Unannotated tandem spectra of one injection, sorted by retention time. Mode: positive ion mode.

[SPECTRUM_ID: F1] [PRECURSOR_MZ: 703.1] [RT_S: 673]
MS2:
159.0 <1107>  227.0 <4641>  294.9 <688>  362.9 <2292>  430.9 <10000>  431.0 <806>
431.9 <996>  432.9 <593>  498.9 <3320>  499.9 <593>  566.9 <2546>  669.5 <838>
670.0 <2008>  699.5 <854>
END

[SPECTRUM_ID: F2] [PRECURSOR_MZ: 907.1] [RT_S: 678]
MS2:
201.0 <1273>  227.0 <10000>  294.9 <1477>  319.2 <1053>  349.2 <1002>  362.9 <2751>
430.9 <2072>  498.9 <1528>  566.9 <1782>  634.9 <3616>  702.9 <1885>  770.9 <1782>
838.9 <1460>  840.5 <1036>
END

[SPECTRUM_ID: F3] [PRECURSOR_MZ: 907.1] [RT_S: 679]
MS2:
159.0 <1362>  227.0 <10000>  362.9 <3291>  363.9 <1381>  430.9 <1929>  498.9 <1221>
567.9 <1433>  634.9 <2815>  635.9 <1274>  702.9 <2035>  770.9 <1982>  770.9 <1575>
839.5 <2089>  840.5 <1256>
END

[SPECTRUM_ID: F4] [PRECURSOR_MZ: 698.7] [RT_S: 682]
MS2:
159.0 <2366>  226.9 <7744>  228.0 <1541>  311.3 <1786>  331.0 <1406>  362.9 <2299>
430.9 <6875>  498.9 <1473>  566.9 <6294>  634.9 <1853>  634.9 <1272>  669.5 <1652>
698.5 <10000>  699.0 <6382>
END

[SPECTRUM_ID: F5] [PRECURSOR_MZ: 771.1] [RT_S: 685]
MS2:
159.0 <3181>  226.9 <10000>  362.9 <8516>  430.9 <9399>  498.9 <9717>  499.9 <1395>
566.9 <6680>  567.0 <1997>  567.9 <1926>  634.9 <3623>  702.9 <3640>  767.5 <2227>
768.5 <1149>  768.5 <1149>
END

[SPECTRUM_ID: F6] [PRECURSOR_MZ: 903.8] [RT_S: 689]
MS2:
159.0 <2170>  227.0 <10000>  362.9 <2759>  430.9 <2698>  565.2 <1379>  566.9 <1278>
625.3 <1197>  634.9 <4707>  659.3 <1460>  660.3 <1460>  702.9 <1744>  770.8 <1724>
900.7 <1400>  903.6 <2354>
END

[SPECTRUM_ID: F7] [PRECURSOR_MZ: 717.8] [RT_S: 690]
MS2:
159.0 <564>  227.0 <2407>  251.2 <836>  252.2 <664>  362.9 <450>  363.0 <636>
446.9 <679>  447.9 <729>  490.4 <464>  515.9 <471>  517.4 <493>  566.9 <593>
715.7 <543>  717.6 <10000>
END

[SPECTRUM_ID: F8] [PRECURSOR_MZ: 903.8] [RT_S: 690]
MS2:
226.9 <10000>  362.9 <2917>  430.9 <3589>  498.9 <1862>  538.3 <1305>  565.2 <1536>
566.9 <2150>  634.9 <1978>  659.3 <1632>  660.3 <2264>  702.9 <2341>  770.9 <1901>
838.8 <1478>  901.5 <1344>
END

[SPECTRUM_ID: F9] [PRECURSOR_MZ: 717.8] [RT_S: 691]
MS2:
159.0 <684>  226.9 <4453>  229.0 <551>  251.2 <1049>  362.9 <658>  430.9 <533>
447.9 <1636>  467.4 <569>  489.4 <711>  495.6 <667>  518.4 <667>  714.7 <596>
715.8 <560>  717.6 <10000>
END

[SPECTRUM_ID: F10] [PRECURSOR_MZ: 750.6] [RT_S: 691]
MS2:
159.0 <986>  226.9 <1511>  264.0 <630>  430.9 <745>  447.9 <671>  494.6 <640>
566.9 <766>  709.4 <10000>  710.4 <3567>  711.4 <5068>  712.4 <2455>  746.6 <766>
747.8 <1102>  750.6 <651>
END

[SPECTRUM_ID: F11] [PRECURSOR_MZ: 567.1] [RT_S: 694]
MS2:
73.8 <458>  159.0 <1752>  213.1 <403>  227.0 <10000>  228.0 <639>  294.9 <3015>
361.2 <450>  362.9 <8301>  363.9 <616>  364.9 <560>  430.9 <5171>  498.9 <560>
522.6 <434>  566.9 <513>
END

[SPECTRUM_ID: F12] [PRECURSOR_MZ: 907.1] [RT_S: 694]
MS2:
227.0 <10000>  294.9 <1274>  362.9 <1672>  430.9 <1609>  498.9 <1465>  537.3 <1290>
566.9 <1322>  625.3 <1528>  634.9 <2261>  702.9 <1991>  770.9 <1863>  840.5 <1433>
903.6 <1242>  904.6 <2771>
END

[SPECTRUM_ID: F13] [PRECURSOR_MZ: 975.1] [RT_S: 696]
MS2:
62.3 <1046>  159.0 <1664>  227.0 <10000>  233.1 <875>  287.1 <1012>  362.9 <2659>
430.9 <3140>  566.9 <1561>  618.9 <927>  702.9 <3088>  770.9 <1544>  838.8 <3191>
839.9 <1252>  906.8 <1235>
END

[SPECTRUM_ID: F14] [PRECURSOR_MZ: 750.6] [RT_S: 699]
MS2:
693.3 <611>  709.4 <10000>  710.4 <4468>  711.4 <3960>  712.4 <1788>
END

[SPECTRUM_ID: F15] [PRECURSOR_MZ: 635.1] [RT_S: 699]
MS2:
137.1 <996>  159.0 <7109>  227.0 <10000>  283.3 <1016>  294.9 <1699>  362.9 <9062>
363.9 <1133>  430.9 <7949>  431.9 <1270>  498.9 <1230>  579.5 <1094>  598.9 <1250>
633.4 <4492>  633.5 <1094>
END

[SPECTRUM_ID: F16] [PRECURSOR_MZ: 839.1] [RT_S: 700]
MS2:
159.0 <886>  227.0 <10000>  229.0 <947>  362.9 <3435>  430.9 <2136>  498.9 <947>
566.9 <1238>  567.9 <1371>  634.9 <1226>  635.9 <1080>  636.9 <850>  702.9 <3120>
838.7 <850>  838.8 <1056>
END

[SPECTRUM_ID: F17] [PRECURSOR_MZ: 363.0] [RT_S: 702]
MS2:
46.2 <426>  138.9 <450>  142.5 <410>  159.0 <6577>  227.0 <10000>  261.0 <410>
340.6 <410>  360.2 <474>  360.2 <482>  360.3 <410>  361.2 <699>  361.2 <667>
363.2 <908>
END

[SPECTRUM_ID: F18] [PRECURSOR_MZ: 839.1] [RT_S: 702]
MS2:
156.6 <763>  159.0 <2003>  227.0 <10000>  294.9 <1226>  298.2 <668>  362.9 <1294>
430.9 <3296>  498.9 <2207>  566.9 <3843>  634.9 <2411>  702.9 <2316>  703.9 <994>
704.9 <681>  709.4 <831>
END

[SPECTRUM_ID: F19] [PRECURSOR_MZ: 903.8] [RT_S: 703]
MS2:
227.0 <10000>  228.0 <1204>  362.9 <3149>  430.9 <1710>  498.9 <1462>  538.3 <1294>
565.2 <2666>  566.3 <1316>  566.9 <2373>  607.3 <1564>  634.9 <1743>  702.9 <2598>
770.9 <1890>  903.6 <6479>
END

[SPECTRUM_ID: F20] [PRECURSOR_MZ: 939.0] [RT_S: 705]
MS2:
159.0 <2078>  226.9 <10000>  294.9 <992>  362.9 <2133>  363.9 <992>  422.9 <1103>
430.9 <1985>  460.8 <1378>  498.9 <2003>  566.9 <1305>  634.9 <2832>  770.8 <2114>
804.9 <1030>  936.7 <919>
END

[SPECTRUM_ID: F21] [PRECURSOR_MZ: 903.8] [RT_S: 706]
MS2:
227.0 <10000>  362.9 <1732>  430.9 <3210>  537.3 <1331>  538.3 <2156>  565.2 <2202>
581.3 <1479>  607.2 <1709>  625.3 <3384>  634.9 <3499>  702.9 <2832>  770.9 <2786>
838.8 <1354>  903.6 <7280>
END

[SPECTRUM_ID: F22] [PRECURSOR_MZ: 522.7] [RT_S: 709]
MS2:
184.9 <208>  216.9 <292>  227.0 <341>  252.9 <133>  254.3 <219>  270.3 <249>
282.3 <170>  307.2 <143>  320.9 <217>  518.9 <192>  520.6 <273>  520.8 <146>
522.6 <10000>  522.7 <143>
END

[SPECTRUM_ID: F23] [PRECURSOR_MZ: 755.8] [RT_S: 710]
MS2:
227.0 <712>  430.9 <429>  497.3 <417>  710.4 <1116>  711.4 <10000>  712.4 <6436>
713.4 <1628>  753.5 <2295>
END

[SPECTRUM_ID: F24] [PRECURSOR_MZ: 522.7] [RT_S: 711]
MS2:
59.2 <129>  149.5 <125>  184.9 <145>  226.3 <127>  226.9 <219>  268.3 <122>
317.8 <134>  320.9 <316>  353.3 <148>  385.2 <173>  430.9 <159>  520.6 <148>
522.4 <129>  522.6 <10000>
END

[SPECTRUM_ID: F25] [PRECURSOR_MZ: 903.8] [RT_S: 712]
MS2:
226.9 <10000>  294.9 <944>  362.9 <1270>  430.9 <1753>  498.9 <2057>  538.3 <881>
566.9 <2581>  625.3 <1217>  634.9 <2634>  702.9 <3220>  770.9 <3191>  771.9 <976>
838.8 <2078>  903.6 <4177>
END

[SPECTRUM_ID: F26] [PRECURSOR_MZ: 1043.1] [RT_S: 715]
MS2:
226.9 <10000>  294.9 <2742>  362.9 <4661>  430.9 <5688>  498.9 <3279>  634.9 <2206>
702.9 <2991>  704.9 <1547>  770.9 <3813>  872.8 <1505>  906.8 <6084>  907.8 <1855>
974.8 <1793>  1042.8 <1835>
END

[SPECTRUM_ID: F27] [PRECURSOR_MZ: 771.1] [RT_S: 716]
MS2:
159.0 <1840>  227.0 <9888>  294.9 <1111>  362.9 <3567>  417.0 <1086>  430.9 <7642>
498.9 <10000>  499.9 <1963>  566.9 <6323>  567.9 <1111>  568.9 <1049>  634.9 <5566>
702.9 <1593>  770.8 <2383>
END

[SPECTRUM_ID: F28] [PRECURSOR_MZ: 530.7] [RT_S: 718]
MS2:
159.0 <779>  226.9 <2449>  228.0 <779>  242.9 <816>  329.2 <816>  362.9 <1113>
485.3 <891>  488.3 <983>  510.2 <1317>  527.4 <779>  528.5 <1151>  530.4 <1373>
530.5 <10000>  530.6 <983>
END

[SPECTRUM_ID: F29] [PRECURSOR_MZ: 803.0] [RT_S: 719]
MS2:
159.0 <2059>  188.4 <1338>  226.9 <10000>  243.9 <1146>  362.9 <3608>  415.2 <1146>
430.9 <2549>  498.9 <2080>  532.9 <1146>  566.9 <1252>  659.5 <1210>  702.9 <1252>
770.9 <1571>  780.9 <1316>
END

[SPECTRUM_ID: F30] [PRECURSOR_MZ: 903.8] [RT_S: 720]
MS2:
159.0 <1218>  226.9 <10000>  362.9 <1312>  430.9 <1245>  498.9 <798>  538.2 <839>
566.9 <906>  625.3 <906>  634.9 <2030>  702.9 <1650>  770.9 <2219>  902.1 <812>
903.6 <1232>  903.6 <825>
END

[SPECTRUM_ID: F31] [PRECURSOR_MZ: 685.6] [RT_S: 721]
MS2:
159.0 <125>  198.0 <83>  227.0 <430>  294.9 <118>  312.9 <83>  363.0 <92>
404.9 <87>  495.3 <98>  566.9 <218>  617.5 <201>  634.9 <128>  683.4 <155>
685.3 <103>  685.4 <10000>
END

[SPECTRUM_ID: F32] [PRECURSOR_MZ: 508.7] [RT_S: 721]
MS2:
159.0 <349>  179.2 <328>  181.3 <328>  204.1 <308>  226.9 <376>  252.3 <335>
256.3 <779>  284.3 <335>  340.3 <356>  371.2 <506>  377.3 <314>  506.5 <444>
506.8 <369>  508.5 <10000>
END

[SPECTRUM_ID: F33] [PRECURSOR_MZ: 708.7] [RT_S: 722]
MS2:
159.0 <1576>  371.2 <1394>  439.2 <5049>  495.3 <10000>  496.3 <2485>  497.3 <2000>
551.3 <4465>  552.3 <2627>  607.4 <1384>  608.4 <1818>  663.4 <6948>  664.5 <2617>
665.5 <2233>  708.5 <6567>
END

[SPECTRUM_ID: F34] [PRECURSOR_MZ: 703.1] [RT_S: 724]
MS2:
159.0 <7144>  226.9 <8569>  294.9 <1459>  362.9 <2781>  430.9 <10000>  439.2 <2135>
495.3 <4717>  498.9 <2074>  551.3 <2842>  566.9 <2795>  607.4 <1536>  663.4 <5391>
701.4 <5640>  703.4 <1827>
END

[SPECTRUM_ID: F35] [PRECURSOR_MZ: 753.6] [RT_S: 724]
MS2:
94.1 <580>  226.9 <854>  447.9 <464>  578.1 <522>  685.4 <10000>  686.4 <3467>
687.4 <1758>  693.4 <779>  709.4 <4543>  710.4 <3706>  711.4 <5107>  712.4 <2180>
713.4 <1020>  753.4 <970>
END

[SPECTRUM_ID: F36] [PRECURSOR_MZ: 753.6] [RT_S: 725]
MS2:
227.0 <1505>  300.9 <700>  352.9 <690>  430.9 <594>  685.4 <10000>  686.4 <6030>
687.4 <1525>  688.5 <614>  709.4 <4258>  710.4 <2196>  711.4 <4065>  712.4 <1400>
753.4 <2062>  753.5 <853>
END

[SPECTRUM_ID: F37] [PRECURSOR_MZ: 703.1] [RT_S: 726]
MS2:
159.0 <3428>  227.0 <10000>  345.2 <1053>  362.9 <3372>  430.9 <8809>  439.2 <2485>
495.3 <6602>  498.9 <4016>  551.3 <3440>  607.4 <1503>  634.9 <1011>  663.5 <7021>
701.4 <6870>  703.4 <1952>
END

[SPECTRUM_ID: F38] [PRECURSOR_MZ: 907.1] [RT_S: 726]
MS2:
227.0 <10000>  241.2 <1100>  294.9 <1272>  295.9 <1043>  362.9 <1086>  430.9 <2000>
498.9 <1443>  566.9 <1586>  634.9 <2515>  638.9 <972>  686.4 <1157>  702.9 <1871>
770.9 <3486>  903.6 <972>
END

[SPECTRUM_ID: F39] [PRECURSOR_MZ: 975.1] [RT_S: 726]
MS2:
159.0 <4084>  226.9 <10000>  294.9 <2125>  311.3 <1375>  362.9 <4229>  430.9 <3875>
685.4 <1395>  702.4 <1479>  702.9 <2104>  703.0 <1292>  738.7 <1479>  770.9 <2688>
838.8 <2563>  906.8 <1875>
END

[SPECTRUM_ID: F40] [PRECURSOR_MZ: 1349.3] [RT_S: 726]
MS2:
227.0 <566>  362.9 <411>  430.9 <431>  566.9 <505>  685.4 <10000>  686.4 <6201>
687.4 <1327>  703.4 <478>  919.6 <444>
END

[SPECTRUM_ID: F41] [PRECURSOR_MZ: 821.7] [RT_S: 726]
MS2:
158.1 <848>  159.0 <643>  161.1 <1067>  162.1 <604>  200.9 <681>  226.9 <1569>
362.9 <797>  668.4 <668>  685.4 <10000>  686.4 <2622>  687.4 <1131>  785.5 <617>
786.5 <681>  818.6 <656>
END

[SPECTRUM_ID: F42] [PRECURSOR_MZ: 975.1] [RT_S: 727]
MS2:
226.9 <10000>  227.4 <1292>  294.9 <2673>  309.1 <2739>  362.9 <4565>  430.9 <2250>
504.5 <1448>  566.9 <3540>  685.4 <1871>  686.4 <1225>  702.9 <5278>  703.9 <1604>
770.9 <3452>  838.8 <1915>
END

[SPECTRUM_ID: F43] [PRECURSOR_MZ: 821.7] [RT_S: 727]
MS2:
140.1 <827>  159.0 <995>  161.1 <3613>  187.4 <873>  226.9 <2771>  430.9 <1500>
670.4 <766>  684.9 <750>  685.4 <10000>  686.4 <5820>  687.4 <2206>  687.5 <735>
757.5 <858>  821.7 <750>
END

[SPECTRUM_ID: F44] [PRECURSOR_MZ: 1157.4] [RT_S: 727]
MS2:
159.0 <972>  226.9 <1567>  430.9 <1018>  494.6 <10000>  495.6 <4873>  496.6 <870>
498.9 <938>  566.9 <767>  685.4 <812>  686.4 <1167>  806.8 <595>  906.8 <652>
1015.0 <641>  1157.0 <1041>
END

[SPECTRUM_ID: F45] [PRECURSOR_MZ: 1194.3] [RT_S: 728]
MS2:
227.0 <5034>  263.1 <1055>  300.9 <1033>  496.9 <1055>  530.5 <1252>  536.6 <967>
552.3 <1011>  583.9 <1406>  650.8 <1208>  685.4 <10000>  686.4 <6484>  795.0 <1055>
957.3 <989>  1194.0 <1516>
END

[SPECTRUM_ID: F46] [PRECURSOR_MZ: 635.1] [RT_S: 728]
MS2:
134.5 <1080>  159.0 <5371>  226.9 <10000>  228.0 <988>  294.9 <1357>  317.7 <926>
362.9 <8550>  385.3 <1003>  430.9 <4646>  498.9 <1111>  520.6 <941>  536.6 <988>
633.4 <2532>  634.7 <1003>
END

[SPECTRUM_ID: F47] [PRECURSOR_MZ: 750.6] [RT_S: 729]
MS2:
159.0 <1226>  227.0 <2039>  285.1 <764>  294.9 <764>  362.9 <876>  685.4 <8633>
686.4 <2484>  687.4 <1799>  695.3 <955>  709.4 <10000>  710.4 <4299>  711.4 <5332>
712.4 <2229>  747.9 <1592>
END

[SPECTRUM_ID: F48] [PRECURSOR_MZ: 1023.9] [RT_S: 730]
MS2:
159.0 <1404>  226.9 <3359>  362.9 <4041>  430.9 <1746>  487.2 <1708>  544.2 <1499>
574.3 <1708>  604.3 <5312>  605.3 <3948>  634.9 <1404>  901.5 <10000>  902.5 <4250>
903.6 <1859>  1023.6 <1348>
END

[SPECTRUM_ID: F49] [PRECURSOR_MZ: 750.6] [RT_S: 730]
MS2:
227.0 <1735>  343.1 <1248>  430.9 <1501>  685.4 <7739>  686.4 <2437>  687.0 <1092>
695.3 <1033>  696.4 <1150>  709.4 <10000>  710.4 <5635>  711.4 <7622>  712.4 <3274>
713.4 <1033>  750.5 <1423>
END

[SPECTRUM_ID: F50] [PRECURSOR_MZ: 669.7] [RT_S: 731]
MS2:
110.8 <957>  159.0 <1609>  167.1 <937>  226.9 <10000>  294.9 <1039>  362.9 <2322>
430.9 <4155>  488.9 <998>  498.9 <1710>  601.6 <1161>  634.9 <1262>  639.4 <978>
669.5 <1609>  670.0 <3115>
END

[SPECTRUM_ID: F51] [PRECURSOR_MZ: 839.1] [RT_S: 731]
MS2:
124.7 <749>  175.1 <859>  227.0 <10000>  228.0 <760>  294.9 <1399>  362.9 <1223>
430.9 <2500>  498.9 <1024>  566.9 <3667>  634.9 <1982>  686.4 <760>  702.9 <2147>
704.9 <947>  838.8 <804>
END

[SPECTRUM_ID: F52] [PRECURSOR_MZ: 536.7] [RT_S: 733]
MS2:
179.1 <1097>  264.7 <1342>  266.0 <915>  277.1 <833>  284.3 <2927>  432.9 <833>
468.9 <1118>  490.8 <833>  494.5 <854>  518.3 <996>  533.8 <935>  534.8 <1036>
535.2 <996>  536.6 <10000>
END

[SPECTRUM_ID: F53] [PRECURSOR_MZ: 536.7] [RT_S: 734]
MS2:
188.1 <822>  199.2 <798>  226.9 <1326>  284.3 <1521>  336.9 <1055>  340.4 <883>
362.9 <933>  371.2 <699>  399.2 <663>  404.9 <748>  451.8 <663>  508.7 <663>
533.3 <1263>  536.6 <10000>
END

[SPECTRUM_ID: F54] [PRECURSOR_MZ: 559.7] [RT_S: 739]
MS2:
159.0 <950>  217.0 <950>  221.1 <929>  222.3 <1015>  227.1 <2030>  261.3 <1015>
285.1 <1102>  295.1 <929>  421.1 <1123>  423.1 <972>  559.7 <3240>  559.7 <907>
559.8 <10000>  559.9 <929>
END

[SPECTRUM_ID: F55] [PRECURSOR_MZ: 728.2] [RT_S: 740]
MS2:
227.1 <668>  685.8 <10000>  686.8 <4807>  687.8 <1337>  727.9 <792>  728.4 <609>
END

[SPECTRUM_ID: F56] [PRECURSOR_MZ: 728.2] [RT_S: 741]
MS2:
227.1 <425>  685.8 <10000>  686.8 <5537>  687.8 <977>  688.8 <529>  727.9 <1171>
728.4 <524>
END

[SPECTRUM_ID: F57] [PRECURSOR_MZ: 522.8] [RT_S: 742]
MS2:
124.9 <303>  184.9 <316>  320.9 <667>  341.7 <323>  387.0 <303>  390.4 <316>
430.6 <303>  436.6 <323>  480.6 <1218>  503.6 <363>  520.7 <693>  522.6 <343>
522.7 <10000>  522.8 <310>
END

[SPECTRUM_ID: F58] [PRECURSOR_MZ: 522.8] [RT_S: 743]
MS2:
78.1 <295>  227.0 <515>  234.2 <301>  269.4 <307>  270.4 <615>  320.9 <282>
325.4 <307>  385.3 <414>  452.6 <307>  481.6 <483>  520.7 <577>  522.6 <320>
522.6 <458>  522.7 <10000>
END

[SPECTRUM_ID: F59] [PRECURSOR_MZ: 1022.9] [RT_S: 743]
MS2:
227.0 <1107>  363.0 <1354>  499.0 <840>  574.4 <1077>  575.4 <1462>  576.4 <840>
604.4 <6504>  605.4 <2273>  606.4 <988>  841.8 <1107>  901.8 <10000>  902.8 <4932>
903.8 <1403>  1022.9 <1008>
END

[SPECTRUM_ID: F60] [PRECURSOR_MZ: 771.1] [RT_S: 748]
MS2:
159.0 <2155>  227.0 <10000>  229.0 <920>  363.0 <4199>  431.0 <6455>  433.0 <660>
499.0 <7666>  501.0 <865>  567.0 <3860>  568.0 <818>  569.0 <731>  635.0 <2925>
637.0 <629>  703.0 <1918>
END

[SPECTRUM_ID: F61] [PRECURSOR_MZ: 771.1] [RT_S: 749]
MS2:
159.0 <2583>  226.9 <10000>  228.0 <1100>  229.0 <1109>  294.9 <948>  362.9 <4751>
430.9 <6572>  431.9 <1041>  498.9 <7959>  499.9 <695>  566.9 <5225>  567.9 <745>
634.9 <2693>  702.9 <1660>
END

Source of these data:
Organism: Cyanobacteria
Acquired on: maXis
Preparation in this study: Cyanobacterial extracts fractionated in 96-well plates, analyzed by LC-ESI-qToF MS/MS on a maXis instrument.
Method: LC-ESI-qToF MS/MS, maXis
Study: Cyanobacteria
